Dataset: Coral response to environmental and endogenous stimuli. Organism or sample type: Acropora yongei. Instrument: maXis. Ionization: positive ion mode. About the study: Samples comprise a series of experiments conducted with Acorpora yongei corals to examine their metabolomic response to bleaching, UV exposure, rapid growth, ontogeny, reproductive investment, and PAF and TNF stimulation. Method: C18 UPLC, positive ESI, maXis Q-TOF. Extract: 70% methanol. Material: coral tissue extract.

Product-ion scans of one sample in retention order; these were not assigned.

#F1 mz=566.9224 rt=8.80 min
high, >50%: [226.948]
mid, 10-50%: [158.964 259.057 209.082 260.125 394.326 211.097 227.946 305.269 352.833 564.342 197.077 267.121 294.865]

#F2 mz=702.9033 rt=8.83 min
high, >50%: [226.951]
mid, 10-50%: [362.928 367.316 484.362 158.962 199.091 294.947 357.168 427.255 578.735 227.949 624.316 382.973 175.958]

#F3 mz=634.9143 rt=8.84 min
high, >50%: [226.951]
mid, 10-50%: [415.895 362.922 294.935 235.129 633.318 445.257 598.394 430.936 277.115 598.886 158.960 369.042 304.265]

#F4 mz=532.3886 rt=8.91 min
high, >50%: [259.932 207.108 242.095 226.945 459.295 381.319 382.295 431.266 529.399 430.895 244.133 258.900 494.847 267.120]

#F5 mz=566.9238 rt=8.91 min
high, >50%: [226.951]
mid, 10-50%: [441.188 296.168 158.962 383.888 533.358 345.145 505.319 298.870 434.895 560.769 565.368 228.956]
low, <10%: [532.389]

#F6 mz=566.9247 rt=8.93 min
high, >50%: [226.952]
mid, 10-50%: [158.964 322.867 315.896 351.232 313.179 365.107 383.873 362.860 324.884 381.312 226.027 564.419 565.327]

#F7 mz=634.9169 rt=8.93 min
high, >50%: [226.954]
mid, 10-50%: [158.966 349.083 305.096 510.901 90.978 263.132 437.206 446.325 470.319 273.172 362.932 365.324 294.940]

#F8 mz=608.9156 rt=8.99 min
high, >50%: [200.952]
mid, 10-50%: [333.241 306.891 257.186 131.084 270.969 226.948 323.256 133.099 270.190 388.840 134.026 277.206 191.140]

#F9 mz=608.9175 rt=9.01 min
high, >50%: [200.951]
mid, 10-50%: [404.925 201.955 336.925 607.405 207.129 606.439 333.243 606.478 133.099 582.168 187.145 211.060 200.991]

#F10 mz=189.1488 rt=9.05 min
high, >50%: [134.095]
mid, 10-50%: [150.125 149.119 159.095 174.112 135.103 107.084 106.903 134.075 173.104]
low, <10%: [172.108 145.094]

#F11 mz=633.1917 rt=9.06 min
high, >50%: [226.952]
mid, 10-50%: [158.966 336.330 444.298 334.311 631.425 294.938 522.820 263.873 631.330 296.900 533.049 362.922 583.713]

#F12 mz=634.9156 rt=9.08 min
high, >50%: [226.953]
mid, 10-50%: [633.154 158.965]
low, <10%: [375.182 277.102 430.910 632.442 200.958 509.141 107.970 601.430 294.946 474.803 227.239]

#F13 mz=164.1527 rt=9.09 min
high, >50%: [135.104]
mid, 10-50%: [134.097 149.121 120.080 148.112 121.086 107.070 134.128 105.059 136.106]
low, <10%: [133.087 122.098 150.118 131.062]

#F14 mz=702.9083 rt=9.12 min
high, >50%: [226.953]
mid, 10-50%: [362.927 227.955 158.967 430.921 502.884 405.326 566.899 465.222 519.868 294.934 347.182 562.425 507.936]

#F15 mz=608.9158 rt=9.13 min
high, >50%: [200.951]
mid, 10-50%: [233.919 404.913 606.411 283.270 291.237 158.959 202.988 294.957 149.127 428.915 137.062 226.948 250.178]

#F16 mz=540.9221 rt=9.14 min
high, >50%: [200.952]
mid, 10-50%: [201.957 129.988 158.956 538.813 270.969 113.059 269.941 226.953 321.205 184.889 196.041]
low, <10%: [465.320 229.167]

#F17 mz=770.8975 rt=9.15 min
high, >50%: [226.953]
mid, 10-50%: [294.934 430.914 362.926 363.929 498.883 129.983 227.951 184.071 663.893 416.869 158.969 107.965 545.928]

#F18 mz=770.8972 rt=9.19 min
high, >50%: [226.952]
mid, 10-50%: [294.937 362.924 430.910 158.965 768.480 295.939 666.765 200.949 265.964 769.375 184.069 309.162 337.195]

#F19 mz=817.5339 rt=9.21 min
high, >50%: [515.259 699.734 516.265 475.886 352.909 200.946 678.000 477.311 404.918 550.781 282.952 226.950]
mid, 10-50%: [343.222 405.923]

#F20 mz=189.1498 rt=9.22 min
high, >50%: [134.097]
mid, 10-50%: [149.120 173.106 120.081 158.097 128.962 135.102 131.956 91.056 117.055 175.107 151.124 160.113 159.087]

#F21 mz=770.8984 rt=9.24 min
high, >50%: [226.951]
mid, 10-50%: [362.925 294.936 430.921 184.072 227.970 399.213 327.245 432.931 510.793 634.963 453.077 228.966 242.929]

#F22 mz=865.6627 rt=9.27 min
high, >50%: [495.299 393.297]
mid, 10-50%: [496.305 394.301 497.309]
low, <10%: [413.269 525.853 270.983 226.951 586.296 454.833 526.845 637.267 788.572]

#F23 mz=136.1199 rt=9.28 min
high, >50%: [121.087]
mid, 10-50%: [106.067 120.081 122.092 134.094]
low, <10%: [116.063 107.072 91.055 103.055 117.055 94.068 108.081 105.055 120.981]

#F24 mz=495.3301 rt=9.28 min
high, >50%: [158.961 226.952 463.266 280.870]
mid, 10-50%: [244.853 237.111 233.235 220.933 156.943 193.119 243.944 251.121 493.286 195.099]

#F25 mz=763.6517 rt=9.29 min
high, >50%: [393.298]
mid, 10-50%: [394.300 216.926 362.930 184.072 226.947]
low, <10%: [340.169 336.924 424.926 375.250 407.907 306.895 488.879 395.308]

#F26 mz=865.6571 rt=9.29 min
high, >50%: [495.299]
mid, 10-50%: [496.315 393.299 226.956 244.946 618.898 434.896 329.228 355.032 234.269 524.836 158.965 282.146 660.807]

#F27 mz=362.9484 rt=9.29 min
high, >50%: [158.963]
mid, 10-50%: [226.954 131.073 193.022 346.208 209.902 235.135 361.174 305.207 90.986 294.935 361.239 132.982 307.146]

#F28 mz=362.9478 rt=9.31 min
high, >50%: [158.963 226.953]
mid, 10-50%: [232.072 219.145 294.951 148.108 361.133 347.216 289.193 361.205 361.174 361.271 360.358 268.303]

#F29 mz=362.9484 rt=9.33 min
high, >50%: [158.962 226.951]
mid, 10-50%: [294.930 182.892 276.176 249.153 343.166 189.093 322.162 361.205 230.081 226.877 361.260 341.126]

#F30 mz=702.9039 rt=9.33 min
high, >50%: [226.951]
mid, 10-50%: [362.922 336.934 200.954 115.072 527.423 329.209 121.026 612.842 158.971 363.185 362.848 598.856 328.300]
